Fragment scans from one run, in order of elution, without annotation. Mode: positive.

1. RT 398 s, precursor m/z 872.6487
86.054  116, 114.029  107, 116.967  124, 146.953  243, 160.069  111,
162.977  129, 184.050  1000, 208.090  139, 210.091  106, 337.089  124,
494.565  142, 522.586  106, 637.454  99, 664.271  99, 668.587  111,
695.463  106, 725.560  136, 727.551  109, 807.548  101, 811.564  154,
812.555  134, 813.568  260, 815.595  157, 816.586  119, 817.612  149,
870.616  234, 870.657  151, 872.650  250

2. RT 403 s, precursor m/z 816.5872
90.873  32, 105.034  30, 110.062  26, 121.067  30, 124.969  67,
146.954  144, 164.965  42, 180.796  27, 184.050  1000, 185.052  46,
186.055  37, 339.285  32, 343.116  27, 364.295  27, 609.515  28,
613.540  28, 629.550  35, 633.515  31, 637.550  42, 654.929  27,
755.502  83, 756.488  75, 757.519  65, 758.517  75, 759.528  111,
760.583  41, 814.583  78, 816.586  119

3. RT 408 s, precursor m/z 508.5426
70.944  51, 89.020  87, 93.035  70, 106.039  50, 128.833  70,
137.102  55, 158.130  50, 168.013  53, 183.183  63, 198.977  51,
256.247  153, 256.295  66, 257.246  52, 264.245  51, 270.117  54,
270.298  144, 271.261  57, 281.741  54, 284.276  54, 284.316  58,
297.286  49, 299.305  60, 408.211  54, 443.317  58, 493.544  62,
505.514  54, 506.556  98, 508.542  1000

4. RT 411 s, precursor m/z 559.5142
103.034  148, 156.962  126, 161.119  144, 164.116  88, 201.106  92,
225.024  99, 227.045  115, 252.827  90, 263.050  115, 270.264  90,
271.212  108, 271.301  81, 283.248  90, 285.981  115, 296.177  94,
298.065  135, 300.052  81, 302.042  83, 304.008  81, 305.281  94,
352.350  128, 357.071  126, 369.331  115, 407.183  90, 428.364  83,
549.300  99, 557.592  92, 559.511  1000

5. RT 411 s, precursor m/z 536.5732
125.067  89, 247.259  86, 264.256  107, 268.241  97, 270.299  86,
281.281  240, 282.264  865, 284.273  281, 284.303  91, 285.004  78,
288.262  120, 293.207  112, 299.057  84, 299.295  224, 300.310  81,
301.024  81, 306.363  94, 307.106  190, 338.093  88, 340.128  136,
342.659  80, 363.154  99, 371.014  96, 425.021  128, 436.313  84,
492.549  119, 497.277  101, 536.571  1000

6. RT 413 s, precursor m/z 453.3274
86.058  115, 91.019  130, 116.075  126, 133.030  140, 187.014  1000,
188.017  215, 198.198  95, 198.972  85, 200.213  83, 201.188  121,
202.204  101, 204.043  91, 205.027  87, 237.084  97, 242.125  101,
257.246  95, 270.261  83, 279.815  83, 283.246  83, 319.209  101,
330.283  111, 338.031  115, 349.025  91, 388.172  95, 434.454  91,
450.444  103, 451.369  89, 453.322  184

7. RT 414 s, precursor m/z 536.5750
109.056  139, 125.013  111, 151.050  122, 155.067  115, 179.084  130,
182.946  120, 197.066  139, 223.114  115, 253.900  135, 270.301  120,
271.310  115, 281.279  567, 281.330  139, 282.263  906, 283.270  409,
284.252  115, 284.277  126, 285.222  148, 299.289  122, 300.301  133,
308.091  120, 331.274  141, 493.536  206, 497.264  117, 503.728  148,
520.503  148, 534.828  159, 536.583  1000

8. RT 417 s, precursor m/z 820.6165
95.048  28, 98.953  31, 124.970  41, 146.955  52, 163.984  23,
179.097  23, 184.050  1000, 185.054  56, 194.981  24, 341.306  25,
368.195  23, 471.248  23, 509.369  24, 538.572  27, 615.544  26,
635.526  29, 678.483  23, 757.516  93, 758.515  29, 759.526  118,
760.534  47, 761.540  73, 762.554  64, 763.547  23, 816.581  37,
817.589  62, 818.604  58, 820.616  111

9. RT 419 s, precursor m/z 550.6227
61.021  93, 65.988  83, 93.033  119, 117.060  105, 133.058  111,
158.070  92, 193.993  104, 200.081  100, 244.133  93, 245.256  104,
251.119  104, 270.254  92, 270.302  104, 298.328  152, 311.282  124,
336.242  93, 383.294  93, 399.335  85, 424.107  92, 460.268  88,
494.565  88, 517.283  100, 529.343  83, 529.503  95, 534.551  121,
548.555  97, 548.608  83, 550.624  1000

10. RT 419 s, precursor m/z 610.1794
87.008  152, 123.053  192, 149.018  416, 151.055  137, 161.119  150,
167.028  224, 168.027  270, 168.049  133, 221.068  185, 239.077  586,
241.069  159, 264.248  155, 283.010  133, 284.992  438, 299.047  172,
300.047  346, 301.043  148, 327.143  161, 344.967  222, 355.061  1000,
355.120  168, 356.061  183, 357.049  192, 358.240  137, 400.990  168,
402.984  198, 415.030  150, 418.983  227

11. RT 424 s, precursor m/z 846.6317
86.056  72, 99.050  43, 109.067  56, 127.118  37, 128.051  41,
130.938  39, 138.014  41, 175.033  39, 184.050  1000, 259.144  50,
284.004  39, 337.094  56, 436.163  48, 478.521  42, 641.587  53,
642.629  37, 644.611  39, 663.560  41, 784.522  43, 785.547  102,
786.545  47, 787.558  169, 788.558  100, 789.574  41, 791.591  107,
843.617  81, 844.619  96, 846.634  188

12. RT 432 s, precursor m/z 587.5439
135.086  58, 206.850  73, 226.117  102, 227.078  65, 247.125  86,
260.047  80, 266.266  105, 282.285  93, 305.250  81, 314.259  95,
315.194  59, 327.247  104, 327.316  74, 339.329  99, 436.346  70,
436.400  74, 515.377  64, 519.487  68, 521.378  71, 531.316  77,
533.348  65, 554.264  83, 565.099  56, 577.491  58, 584.357  62,
584.602  98, 585.333  87, 587.546  1000

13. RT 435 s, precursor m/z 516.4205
81.029  174, 95.051  112, 109.067  228, 110.072  141, 111.083  157,
127.077  356, 128.084  269, 137.102  123, 148.052  152, 155.117  559,
167.087  105, 185.115  116, 194.138  121, 213.073  148, 230.147  103,
240.214  190, 253.178  96, 270.260  136, 270.296  96, 327.240  566,
328.232  125, 328.253  143, 329.246  143, 355.270  1000, 355.319  125,
356.279  333, 356.328  134, 415.225  98

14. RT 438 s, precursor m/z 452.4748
88.042  83, 100.084  112, 102.056  146, 118.062  64, 123.988  50,
148.907  57, 158.127  66, 168.026  74, 187.018  83, 188.141  50,
200.177  184, 201.176  95, 213.218  52, 214.229  59, 226.233  124,
228.210  107, 230.225  54, 235.107  54, 240.112  73, 242.261  51,
270.270  59, 282.308  59, 296.286  69, 296.320  62, 333.248  63,
375.900  65, 449.263  52, 452.475  1000

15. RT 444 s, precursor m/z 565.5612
81.032  114, 90.031  118, 109.069  107, 121.067  101, 127.087  125,
132.069  105, 133.991  97, 228.016  101, 264.254  112, 268.293  136,
281.283  171, 282.264  1000, 282.302  110, 283.268  307, 283.308  103,
297.290  103, 299.292  134, 300.302  154, 308.175  101, 309.311  235,
310.297  842, 310.938  120, 327.326  134, 327.366  118, 328.322  165,
337.081  101, 520.584  149, 522.550  107

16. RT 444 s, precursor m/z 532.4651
88.044  339, 147.038  282, 149.020  328, 167.031  294, 218.105  322,
222.090  401, 225.020  864, 239.080  316, 271.190  266, 281.048  277,
284.280  904, 297.276  277, 299.046  1000, 321.145  271, 327.302  418,
344.962  678, 351.183  339, 415.034  520, 434.910  328, 447.327  328,
449.002  339, 450.887  299, 492.829  362, 516.352  294, 518.550  412,
530.259  333, 530.442  475, 530.526  593

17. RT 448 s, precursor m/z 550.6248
85.026  47, 102.034  75, 123.089  55, 133.063  52, 182.130  50,
219.095  57, 221.116  44, 237.103  49, 238.102  55, 250.235  48,
270.302  69, 282.305  64, 283.244  47, 288.174  55, 291.280  50,
295.308  54, 296.341  44, 298.332  100, 379.146  44, 466.541  44,
484.953  44, 486.960  45, 505.407  53, 506.553  48, 522.996  49,
547.606  46, 548.602  114, 550.622  1000

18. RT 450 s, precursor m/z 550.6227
83.047  57, 133.055  89, 163.084  62, 192.996  48, 203.135  47,
210.131  60, 225.075  45, 238.243  48, 250.235  56, 270.270  46,
282.261  62, 290.938  46, 296.279  51, 298.331  81, 299.288  61,
299.329  56, 311.282  52, 343.167  47, 403.202  60, 420.982  41,
478.673  41, 483.386  60, 494.570  45, 497.562  55, 499.871  49,
521.542  60, 547.666  53, 550.624  1000

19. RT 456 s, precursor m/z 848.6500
80.909  28, 135.088  28, 144.938  27, 146.955  121, 151.884  33,
184.050  1000, 185.053  76, 186.054  33, 311.127  31, 430.076  35,
595.461  37, 641.570  37, 662.547  34, 728.513  31, 780.541  28,
782.564  37, 787.557  58, 789.593  34, 791.592  52, 793.589  31,
794.628  30, 824.543  28, 844.607  40, 845.614  38, 846.531  32,
846.632  45, 846.990  28, 848.648  135

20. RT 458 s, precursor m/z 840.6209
61.925  46, 86.055  61, 114.867  41, 135.084  39, 146.955  88,
149.148  41, 157.097  41, 179.100  40, 184.050  1000, 185.052  115,
185.093  45, 200.923  41, 361.264  63, 362.914  43, 409.211  42,
430.914  40, 494.549  46, 530.299  37, 654.549  53, 655.625  58,
671.541  39, 729.516  39, 769.584  53, 774.528  52, 781.507  39,
782.572  123, 784.528  39, 838.631  46

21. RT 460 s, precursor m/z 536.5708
122.074  89, 189.080  94, 198.932  105, 221.066  90, 227.272  89,
239.081  120, 252.251  128, 257.243  104, 262.235  515, 263.240  240,
264.252  1000, 265.257  263, 268.277  112, 270.305  104, 280.252  194,
281.252  120, 281.277  95, 282.262  625, 282.308  102, 283.268  141,
299.049  173, 299.294  104, 300.045  95, 351.060  95, 357.192  95,
520.497  100, 534.574  102, 536.571  946

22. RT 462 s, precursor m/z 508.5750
102.056  64, 158.939  70, 184.048  67, 184.861  58, 236.240  60,
240.257  64, 256.248  66, 264.251  124, 270.293  99, 283.270  71,
284.293  83, 284.340  75, 285.279  65, 290.111  104, 327.345  71,
374.815  76, 378.824  61, 418.908  70, 427.677  83, 437.905  89,
450.204  71, 480.515  64, 495.406  60, 503.202  66, 506.279  61,
506.529  61, 506.650  74, 508.578  1000

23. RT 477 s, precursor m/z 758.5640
102.025  111, 114.027  106, 120.993  90, 129.036  76, 136.048  84,
138.025  87, 146.954  91, 164.965  96, 166.032  79, 184.052  1000,
185.061  138, 186.098  98, 215.120  72, 276.172  99, 281.126  75,
337.261  72, 339.270  90, 340.278  72, 350.806  72, 378.692  78,
397.426  74, 517.838  76, 553.612  72, 572.471  76, 591.756  74,
600.210  87, 754.544  84, 758.567  110

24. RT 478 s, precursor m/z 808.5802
86.062  93, 87.902  65, 136.047  89, 143.027  83, 178.177  64,
184.050  1000, 185.055  79, 186.044  60, 264.254  81, 295.089  69,
303.294  67, 342.121  82, 413.238  62, 418.094  64, 427.006  60,
542.800  67, 549.481  72, 550.213  104, 560.660  60, 603.019  76,
642.684  65, 647.460  64, 684.829  81, 700.798  81, 732.966  67,
762.465  65, 806.557  88, 808.589  69

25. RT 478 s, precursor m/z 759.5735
122.027  181, 124.968  137, 146.951  230, 184.049  1000, 198.097  111,
234.912  111, 251.974  128, 264.250  158, 286.112  130, 315.981  132,
328.730  188, 337.086  132, 366.132  179, 369.124  121, 422.773  123,
448.968  118, 450.064  121, 505.736  188, 557.807  146, 574.585  121,
588.487  135, 598.871  130, 603.297  139, 606.803  118, 642.669  135,
656.704  144, 689.733  130, 756.668  123

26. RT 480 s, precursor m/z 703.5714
124.964  96, 129.106  106, 184.051  1000, 185.055  136, 185.082  82,
186.058  91, 213.142  136, 215.138  99, 217.111  109, 232.960  115,
314.922  93, 322.817  82, 337.329  73, 349.419  87, 350.892  82,
355.041  103, 399.231  85, 450.845  77, 460.861  74, 478.077  101,
522.254  110, 543.732  82, 568.801  82, 579.777  109, 601.814  88,
605.551  84, 622.153  84, 630.791  74

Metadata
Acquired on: maXis
Method: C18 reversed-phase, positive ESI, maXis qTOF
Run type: pooled QC
Dataset: Cross Sectional CF Sputum Samples
